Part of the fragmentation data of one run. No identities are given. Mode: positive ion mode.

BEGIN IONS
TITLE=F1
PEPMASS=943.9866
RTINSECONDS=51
419.662 28
514.900 27
542.002 100
637.997 32
667.082 34
686.483 32
835.789 38
879.507 29
895.992 28
943.995 94
END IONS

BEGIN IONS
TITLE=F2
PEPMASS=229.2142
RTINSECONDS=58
109.097 27
116.063 31
118.085 53
123.081 38
128.952 29
135.118 32
157.991 29
183.113 31
188.938 28
229.217 100
END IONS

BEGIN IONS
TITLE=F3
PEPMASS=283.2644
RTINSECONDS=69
111.078 32
121.097 30
157.118 29
189.097 32
191.987 32
199.222 29
209.187 38
219.203 37
237.215 35
243.227 100
END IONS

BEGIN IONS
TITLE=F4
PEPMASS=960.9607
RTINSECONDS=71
594.625 69
597.303 98
658.856 84
708.998 71
774.373 57
813.526 100
862.559 88
871.825 94
888.595 86
959.215 61
END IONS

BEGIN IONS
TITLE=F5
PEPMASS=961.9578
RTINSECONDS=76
287.184 35
383.835 22
492.915 22
603.355 29
651.652 20
751.058 20
773.925 22
775.443 30
834.856 29
959.956 100
END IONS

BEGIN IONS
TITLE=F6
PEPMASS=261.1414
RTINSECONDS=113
132.102 100
150.054 38
197.095 32
198.113 31
200.775 27
205.105 41
244.118 44
245.096 27
245.125 38
261.142 96
END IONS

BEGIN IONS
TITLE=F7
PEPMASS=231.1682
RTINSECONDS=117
116.069 38
118.086 28
155.118 16
169.106 16
183.112 100
187.993 16
215.087 19
217.104 21
229.113 28
231.167 26
END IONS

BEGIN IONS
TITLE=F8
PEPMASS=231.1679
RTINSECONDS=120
116.068 100
117.073 22
119.036 22
160.951 22
183.112 51
222.079 23
229.122 34
229.149 38
229.210 35
231.172 42
END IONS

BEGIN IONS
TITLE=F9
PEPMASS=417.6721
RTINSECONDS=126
167.094 72
171.077 61
172.070 58
251.091 61
298.109 53
334.824 66
357.281 48
359.168 73
409.184 77
415.209 100
END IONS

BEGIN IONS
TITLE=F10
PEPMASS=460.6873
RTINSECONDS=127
160.093 63
186.957 87
188.149 63
212.107 71
231.022 100
336.162 68
359.251 60
400.076 79
441.382 68
452.694 61
END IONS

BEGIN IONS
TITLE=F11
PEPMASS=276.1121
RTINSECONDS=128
93.881 73
120.063 100
156.943 73
181.061 100
216.946 94
228.055 92
255.128 90
257.231 100
259.117 96
274.275 73
END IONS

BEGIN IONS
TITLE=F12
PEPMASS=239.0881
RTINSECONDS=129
97.988 9
133.086 15
158.872 10
171.056 9
201.190 11
211.123 9
213.111 9
237.121 10
237.220 14
239.089 100
END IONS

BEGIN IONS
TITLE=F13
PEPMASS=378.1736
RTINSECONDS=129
229.120 32
261.127 33
263.112 31
271.156 26
336.162 26
340.838 33
348.153 26
362.097 31
374.187 32
378.178 100
END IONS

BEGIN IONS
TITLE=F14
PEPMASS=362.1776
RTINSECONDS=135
131.967 44
148.103 40
169.091 34
208.954 33
213.155 42
227.174 34
244.105 36
301.129 33
332.175 34
360.210 100
END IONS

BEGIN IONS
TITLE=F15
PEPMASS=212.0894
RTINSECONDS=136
98.057 31
111.043 39
125.989 43
151.073 38
171.155 47
195.069 30
195.097 44
195.119 64
198.119 32
212.093 100
END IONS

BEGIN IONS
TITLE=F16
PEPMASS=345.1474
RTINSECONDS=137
120.079 79
136.079 100
157.093 76
176.921 77
185.076 82
211.100 82
229.127 95
230.109 81
317.089 74
330.092 82
END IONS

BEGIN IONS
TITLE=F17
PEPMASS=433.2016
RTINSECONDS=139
131.065 25
177.101 26
185.971 22
249.206 24
257.170 24
323.150 23
374.218 22
431.241 22
431.284 23
433.207 100
END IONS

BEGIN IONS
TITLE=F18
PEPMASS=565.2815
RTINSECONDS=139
259.054 23
398.176 26
474.552 34
519.213 24
523.439 34
526.211 23
535.728 21
552.917 34
561.992 37
565.275 100
END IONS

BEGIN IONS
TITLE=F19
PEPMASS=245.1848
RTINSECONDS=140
102.042 50
117.099 49
117.845 47
132.105 100
133.108 59
149.098 44
187.095 93
197.124 80
221.014 48
243.070 45
END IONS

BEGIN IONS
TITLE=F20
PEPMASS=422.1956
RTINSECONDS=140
155.181 26
205.102 18
265.118 23
291.076 20
308.892 19
316.133 24
374.168 25
402.201 19
413.204 20
422.199 100
END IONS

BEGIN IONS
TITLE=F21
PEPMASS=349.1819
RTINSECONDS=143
153.056 14
165.050 17
201.125 16
212.122 18
216.879 15
223.027 20
279.139 23
347.172 21
347.214 14
349.183 100
END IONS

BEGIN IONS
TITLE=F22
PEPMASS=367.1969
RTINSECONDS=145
217.131 35
233.163 34
253.116 34
284.140 35
314.995 41
336.035 37
347.170 49
350.158 38
365.150 47
365.182 100
END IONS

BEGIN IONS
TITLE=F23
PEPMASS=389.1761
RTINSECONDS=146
155.079 10
239.090 10
240.085 10
265.143 11
333.075 10
334.850 11
356.277 10
372.233 10
386.683 12
389.177 100
END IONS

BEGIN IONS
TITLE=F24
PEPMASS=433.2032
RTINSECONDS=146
156.909 13
169.078 12
361.192 12
371.953 13
393.250 12
410.707 12
415.250 22
416.142 13
431.259 14
433.203 100
END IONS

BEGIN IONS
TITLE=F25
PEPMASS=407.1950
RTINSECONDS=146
82.887 35
110.068 34
227.178 32
230.145 34
249.136 41
351.208 33
390.166 36
393.902 40
399.694 40
407.190 100
END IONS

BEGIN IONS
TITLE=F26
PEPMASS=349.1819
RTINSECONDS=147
185.078 13
221.078 9
225.116 10
230.145 12
237.063 10
239.091 14
243.135 10
316.154 10
334.158 10
349.182 100
END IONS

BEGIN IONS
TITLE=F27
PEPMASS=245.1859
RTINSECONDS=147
111.114 39
132.103 84
132.120 43
165.963 38
189.160 41
196.905 42
197.132 55
203.145 44
243.137 93
245.184 100
END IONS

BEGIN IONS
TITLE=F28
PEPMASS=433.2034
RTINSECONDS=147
101.950 12
130.066 12
239.083 10
287.129 12
347.121 11
368.166 12
393.218 12
427.703 15
431.099 11
433.204 100
END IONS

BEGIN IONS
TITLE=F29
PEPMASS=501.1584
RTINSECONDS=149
256.966 20
261.130 35
279.069 19
296.219 23
389.184 21
454.843 21
480.188 20
485.467 19
499.271 21
501.158 100
END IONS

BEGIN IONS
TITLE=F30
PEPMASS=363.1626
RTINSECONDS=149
197.131 26
201.916 30
232.167 24
291.144 24
342.188 23
343.207 23
344.175 43
360.202 23
360.670 31
363.166 100
END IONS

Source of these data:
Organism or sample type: Homo sapiens
Acquired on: maXis
Preparation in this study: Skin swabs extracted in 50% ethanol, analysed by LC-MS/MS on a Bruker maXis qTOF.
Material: facial skin swab
Time: day 7
Data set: 3D molecular analysis of skin surface Time Course -man-Face. MS/MS Data
